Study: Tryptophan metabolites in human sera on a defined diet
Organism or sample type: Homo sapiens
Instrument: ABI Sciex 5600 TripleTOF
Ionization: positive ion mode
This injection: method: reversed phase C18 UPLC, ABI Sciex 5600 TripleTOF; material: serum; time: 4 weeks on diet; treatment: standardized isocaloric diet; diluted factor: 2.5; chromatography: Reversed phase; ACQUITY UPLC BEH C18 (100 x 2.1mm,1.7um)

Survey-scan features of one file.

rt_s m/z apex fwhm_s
170 203.073 3.4e2 12
170 118.096 3.1e2 39
170 335.158 2.9e2 16
170 140.105 2.8e2 30
170 355.145 2.6e2 12
170 197.111 2.5e2 16
170 218.070 2.4e2 9
170 200.093 2.3e2 18
170 194.136 2.0e2 21
170 218.106 1.8e2 18
170 465.496 1.7e2 18
170 153.141 1.6e2 28
170 131.942 1.3e2 28
170 221.176 1.2e2 23
170 117.968 1.0e2 25
170 109.109 9.8e1 14
170 142.978 9.8e1 34
170 171.165 9.2e1 39
170 367.340 8.9e1 14
170 158.017 8.8e1 12
170 121.111 8.5e1 23
170 141.997 7.9e1 16
170 102.062 7.1e1 51
170 224.093 5.8e1 23
173 69.074 6.1e2 7
173 100.120 3.6e2 16
173 146.130 2.5e2 12
173 64.001 1.3e2 32
173 155.095 1.3e2 48
173 121.040 1.2e2 14
173 140.001 9.5e1 34
173 135.129 7.3e1 32
173 113.043 6.2e1 32
173 97.962 6.2e1 21
173 102.021 5.9e1 28
173 158.169 5.1e1 25
175 150.039 6.4e1 18
177 199.127 2.3e2 9
177 95.056 8.7e1 23
180 280.123 4.3e1 16
182 91.061 2.8e2 9
184 225.096 6.1e2 9
184 149.073 2.1e2 18
184 113.069 1.9e2 14
184 123.128 5.5e1 25
184 99.955 5.5e1 16
186 199.116 2.5e2 7
186 140.083 6.1e1 23
186 107.058 5.4e1 28
186 262.883 4.2e1 14
186 100.047 3.6e1 18
189 171.079 8.1e2 9
189 218.010 2.1e2 7
189 274.120 7.5e1 12
189 220.204 7.2e1 18
189 142.977 5.4e1 18
189 179.123 3.7e1 14
191 187.111 3.7e2 9
191 158.098 2.0e2 32
191 142.099 2.0e2 11
191 125.069 1.6e2 18
191 87.050 1.3e2 7
191 103.047 1.0e2 14
193 176.091 7.6e2 14
193 159.062 2.0e2 7
196 109.074 3.2e2 9
196 173.096 3.0e2 9
196 127.086 2.9e2 9
196 197.148 2.8e2 16
196 81.075 2.3e2 9
196 111.053 2.1e2 23
196 141.104 1.7e2 14
196 184.115 7.0e1 16
198 167.086 2.0e2 23
198 184.118 1.5e2 21
198 111.090 7.6e1 16
198 121.038 7.4e1 34
198 168.089 7.2e1 7
198 137.144 7.1e1 23
198 158.168 5.2e1 14
200 59.052 5.7e2 12
200 55.011 2.4e2 46
200 139.088 2.2e2 11
200 155.016 1.8e2 16
200 158.017 7.1e1 39
200 123.090 6.0e1 16
200 85.071 5.1e1 16
200 139.052 5.1e1 28
200 184.903 4.1e1 18
200 135.055 3.3e1 25
203 140.104 2.7e2 14
203 161.983 1.2e2 21
205 158.132 4.1e2 12
205 61.043 3.7e2 23
205 101.068 2.8e2 18
205 127.050 2.5e2 51
205 213.944 6.1e1 30
205 81.023 5.5e1 25
207 114.979 8.9e2 11
207 97.975 8.7e2 9
